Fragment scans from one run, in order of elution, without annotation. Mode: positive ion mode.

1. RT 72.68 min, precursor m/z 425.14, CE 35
strong (>30%): 304.27 305.36 351.32 364.98 367.33 406.27 407.37
medium (5-30%): 236.98 267.15 283.12 346.72 365.58 379.22 393.29

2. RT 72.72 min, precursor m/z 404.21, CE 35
strong (>30%): 387.17
medium (5-30%): 386.44
weak (<5%): 266.92 281.12 328.98 337.29 341.28 355.26 369.28 375.77

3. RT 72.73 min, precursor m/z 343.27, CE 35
strong (>30%): 325.21
weak (<5%): 185.12 307.20

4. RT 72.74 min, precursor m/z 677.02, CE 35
strong (>30%): 505.19 587.13 630.76 645.60 654.47 658.37 659.63 660.44
medium (5-30%): 469.41 616.89 617.97 643.28 646.79 649.45

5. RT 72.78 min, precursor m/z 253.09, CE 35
strong (>30%): 150.91 151.94 252.97
medium (5-30%): 129.28 130.01 170.09 176.06 182.84 197.99 218.10 226.13 236.04 239.06
weak (<5%): 206.03

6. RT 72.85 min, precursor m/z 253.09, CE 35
strong (>30%): 151.00 151.95
medium (5-30%): 129.05 129.91 152.82 169.91 180.11 185.95 198.05 214.10 226.14 239.11 240.02 253.10

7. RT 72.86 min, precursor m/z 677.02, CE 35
strong (>30%): 217.14 411.22 415.42 449.44 455.58 469.34 475.50 515.26 533.40 576.57 619.53 624.52 632.93 658.78

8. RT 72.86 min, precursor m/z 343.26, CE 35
strong (>30%): 325.28
medium (5-30%): 307.21
weak (<5%): 247.36

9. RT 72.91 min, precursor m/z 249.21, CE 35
strong (>30%): 173.13 189.03
medium (5-30%): 94.87 102.95 143.03 164.77 178.17 190.96 202.97 221.08 225.78 231.00 240.00 249.15

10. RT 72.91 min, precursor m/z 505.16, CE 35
strong (>30%): 253.08 283.10 415.24 431.32 461.27 487.42
medium (5-30%): 297.25 302.17 305.34 309.39 312.84 373.27 445.40 474.76

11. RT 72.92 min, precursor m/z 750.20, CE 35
strong (>30%): 371.28 472.58 473.36 517.56 628.70 703.48 719.88 732.06
medium (5-30%): 373.44 401.19 427.48 455.38 573.18 730.91

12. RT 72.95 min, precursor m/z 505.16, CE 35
strong (>30%): 253.03 487.34
medium (5-30%): 225.13 350.99 357.29 415.36 429.22 447.13 449.25 456.20 461.21 469.14 473.21 486.39

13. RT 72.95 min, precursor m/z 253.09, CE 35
strong (>30%): 151.03 151.91 153.01 227.20 240.08
medium (5-30%): 130.07 130.99 181.01 199.00 208.76 211.13 237.19 239.01 252.97

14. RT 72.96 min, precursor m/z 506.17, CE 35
strong (>30%): 243.48 249.14 253.15 254.11 254.93 265.24 312.75 350.01 365.38 446.73 447.58 461.50 470.70 488.27

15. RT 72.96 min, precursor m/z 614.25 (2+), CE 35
strong (>30%): 383.14 492.31 567.57 595.90 597.37
medium (5-30%): 253.97 295.55 309.30 325.27 384.03 409.34 428.19 539.18 569.84

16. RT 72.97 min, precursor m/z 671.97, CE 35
strong (>30%): 209.10 301.38 375.39 391.45 411.23 510.17 533.22 583.16 625.24 653.56 654.59
medium (5-30%): 195.10 255.30 393.17

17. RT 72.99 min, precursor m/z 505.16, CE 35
strong (>30%): 253.19 487.47
medium (5-30%): 270.91 277.03 297.15 309.46 317.46 341.28 357.34 359.22 371.00 417.24 445.63 447.09

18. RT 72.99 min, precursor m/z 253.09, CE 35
strong (>30%): 150.88 151.96 152.98 240.00
medium (5-30%): 130.01 153.94 168.99 187.21 199.16 226.52 227.16 237.20 239.05 241.23

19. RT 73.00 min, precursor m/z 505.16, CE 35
strong (>30%): 253.11 254.25 433.21 488.43
medium (5-30%): 283.23 311.40 313.29 375.50 403.63 447.45 458.33 459.62 460.40 487.23

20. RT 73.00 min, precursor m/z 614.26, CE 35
strong (>30%): 441.25 487.70 568.00 595.82
medium (5-30%): 253.19 265.11 295.09 310.99 344.17 354.31 363.17 437.19 479.23 597.08

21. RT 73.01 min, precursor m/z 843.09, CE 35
strong (>30%): 590.30
medium (5-30%): 351.52 403.35 423.20 453.59 537.58 561.25 589.08 589.69 591.32 750.11 750.85 755.76 824.87

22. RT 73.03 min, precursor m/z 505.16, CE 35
strong (>30%): 253.09 254.14
medium (5-30%): 197.10 254.97 281.04 299.09 313.03 319.92 405.60 410.52 469.68 476.54 487.35 488.41

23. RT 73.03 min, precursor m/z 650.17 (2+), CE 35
strong (>30%): 524.14
medium (5-30%): 398.00
weak (<5%): 352.09 603.99

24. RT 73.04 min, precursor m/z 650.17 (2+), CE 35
strong (>30%): 524.16
weak (<5%): 398.03

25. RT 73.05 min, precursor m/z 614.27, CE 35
strong (>30%): 344.12 488.44 596.05 597.44
medium (5-30%): 271.35 362.11 452.37 468.29 487.64 551.10 554.12 590.61 600.72 604.32

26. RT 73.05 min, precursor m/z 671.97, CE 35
strong (>30%): 653.33
medium (5-30%): 265.24 351.11 353.02 373.49 418.62 419.34 469.12 545.06 545.94 554.00 573.75 654.10 672.04

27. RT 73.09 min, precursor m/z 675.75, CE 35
strong (>30%): 193.90 299.08 477.46 485.38 545.27 549.41 601.61 615.60 629.04 631.23 632.91 634.33 643.86 657.45

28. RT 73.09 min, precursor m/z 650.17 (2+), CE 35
strong (>30%): 524.08
medium (5-30%): 398.04
weak (<5%): 352.01 604.08

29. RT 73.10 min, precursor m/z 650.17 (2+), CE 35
strong (>30%): 524.10
medium (5-30%): 398.03 524.72
weak (<5%): 604.04

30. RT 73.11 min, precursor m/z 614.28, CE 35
strong (>30%): 362.00 487.70 596.19 614.64
medium (5-30%): 234.59 253.27 322.08 338.39 361.26 362.92 487.05 567.94 569.15 595.25

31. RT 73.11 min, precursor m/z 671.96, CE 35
strong (>30%): 289.33 335.30 410.61 418.99 526.67 539.66 544.95 546.25 555.32 588.42 613.45 640.72 653.86 663.23

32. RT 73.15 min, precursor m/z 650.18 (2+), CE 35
strong (>30%): 524.06
medium (5-30%): 398.07
weak (<5%): 352.01 604.04

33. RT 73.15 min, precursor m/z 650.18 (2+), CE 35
strong (>30%): 524.08
medium (5-30%): 398.03

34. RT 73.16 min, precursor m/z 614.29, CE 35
strong (>30%): 344.08 362.18 487.96 567.94 596.02
medium (5-30%): 335.91 344.89 360.86 384.09 483.39 487.19 539.42 554.41 597.14

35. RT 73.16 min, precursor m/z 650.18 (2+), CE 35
strong (>30%): 524.44
weak (<5%): 397.98 399.04 525.10

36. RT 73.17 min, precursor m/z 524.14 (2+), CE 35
strong (>30%): 398.32
weak (<5%): 406.76 407.66 409.49 410.55 411.78 412.74 418.26

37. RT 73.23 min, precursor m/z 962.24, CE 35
strong (>30%): 511.39 709.23 772.58 783.04 819.98 911.74
medium (5-30%): 495.11 640.59 663.34 841.46 887.65 901.75 916.11 962.02

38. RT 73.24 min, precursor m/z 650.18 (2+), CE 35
strong (>30%): 524.41
weak (<5%): 398.08 399.05 525.14

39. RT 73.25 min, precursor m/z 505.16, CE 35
strong (>30%): 252.99 254.13 255.04 489.26
medium (5-30%): 211.13 285.15 361.17 386.23 419.12 433.36 447.42 461.10 463.58 488.34

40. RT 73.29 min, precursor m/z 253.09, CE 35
strong (>30%): 150.95 152.04
medium (5-30%): 94.73 129.02 130.03 153.01 166.91 180.20 198.02 210.17 226.07 238.29 239.09
weak (<5%): 185.96

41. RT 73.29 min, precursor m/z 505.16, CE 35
strong (>30%): 253.10 254.20 255.16
medium (5-30%): 233.23 362.39 379.46 380.89 419.14 433.30 447.42 461.20 465.13 488.28 489.49

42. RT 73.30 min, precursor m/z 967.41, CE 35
strong (>30%): 337.41 444.20 460.03 461.12 462.15 651.98 715.13 731.19 872.38 895.45 949.61
medium (5-30%): 387.90 433.66 700.53

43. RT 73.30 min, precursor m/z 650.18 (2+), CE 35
strong (>30%): 524.44
weak (<5%): 398.02 399.17 525.10

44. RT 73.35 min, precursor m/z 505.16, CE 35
strong (>30%): 253.16 487.52
medium (5-30%): 254.86 285.18 299.15 301.27 309.03 336.52 343.28 345.16 393.18 459.11 471.56 473.52

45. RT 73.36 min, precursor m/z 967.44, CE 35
strong (>30%): 479.26 561.56 573.12 700.09 715.55
medium (5-30%): 425.29 432.43 443.67 461.30 462.48 721.28 781.44 805.94 933.46

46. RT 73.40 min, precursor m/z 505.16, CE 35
strong (>30%): 253.20 283.17 419.38 461.56
medium (5-30%): 388.01 389.52 399.45 413.10 430.91 445.36 452.78 471.31 488.32 505.12

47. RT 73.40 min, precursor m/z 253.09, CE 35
strong (>30%): 150.98 152.02 153.01
medium (5-30%): 128.98 129.90 131.01 154.10 179.09 185.14 199.04 226.36 227.04 237.15 240.03

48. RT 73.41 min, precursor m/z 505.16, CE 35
strong (>30%): 253.14 254.13
medium (5-30%): 255.08 283.07 333.30 379.71 444.20 447.41 487.38 488.27 496.91
weak (<5%): 197.05 290.32 471.21

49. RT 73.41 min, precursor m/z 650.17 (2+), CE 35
strong (>30%): 524.46
weak (<5%): 398.03 399.00 525.12

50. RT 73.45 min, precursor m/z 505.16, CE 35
strong (>30%): 253.06 486.52 487.48
medium (5-30%): 283.13 317.28 357.38 387.33 398.78 415.23 417.47 431.33 435.33 446.91 447.63

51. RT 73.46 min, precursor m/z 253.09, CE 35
strong (>30%): 150.95 151.96 153.04 240.15
medium (5-30%): 129.08 130.06 130.96 154.05 166.27 199.03 213.38 226.96 237.12 239.34

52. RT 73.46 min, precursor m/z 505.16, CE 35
strong (>30%): 253.16 254.22 255.17 446.60 455.10 487.34 488.41
medium (5-30%): 179.06 313.30 333.06 403.29 447.48 456.38 461.04

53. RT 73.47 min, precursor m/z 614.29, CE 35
strong (>30%): 361.25 362.14 487.84 595.50 596.39
medium (5-30%): 220.85 257.06 268.22 300.31 323.15 350.97 364.53 539.21 597.34

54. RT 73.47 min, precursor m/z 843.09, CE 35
strong (>30%): 590.14 715.93 716.78 824.50
medium (5-30%): 503.27 591.59 631.79 636.56 679.63 713.47 754.40 783.09 805.13 807.55

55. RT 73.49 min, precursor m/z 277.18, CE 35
strong (>30%): 235.13
weak (<5%): 177.12

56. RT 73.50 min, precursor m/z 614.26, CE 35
strong (>30%): 381.34 551.49 567.90 595.80 596.73 597.35
medium (5-30%): 355.32 390.30 401.46 423.39 443.67 539.22 550.49 565.27

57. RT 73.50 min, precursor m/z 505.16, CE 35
strong (>30%): 224.26 253.00 253.99 313.01 388.56 403.59 415.30 439.28 443.09 447.45 462.10 474.23 487.39 488.34

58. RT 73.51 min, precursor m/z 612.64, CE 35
strong (>30%): 342.11 486.08 594.41
medium (5-30%): 252.97 254.23 343.17 360.77 496.79 499.61 538.20 566.09 567.18 581.30 595.29

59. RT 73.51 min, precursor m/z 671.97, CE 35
strong (>30%): 270.62 371.34 378.25 397.29 398.57 425.10 443.22 449.50 509.38 540.83 553.29 583.42 653.48 662.78

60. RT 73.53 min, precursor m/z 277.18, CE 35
strong (>30%): 235.14
weak (<5%): 177.13

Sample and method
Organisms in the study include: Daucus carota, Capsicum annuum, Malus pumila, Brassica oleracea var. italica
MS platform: LTQ-FT (Thermo Fisher Scientific)
Sample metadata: tissue: flesh of fruit; organism: Vitis sp.; isolate: KDRI2022_SE62_KP007
Data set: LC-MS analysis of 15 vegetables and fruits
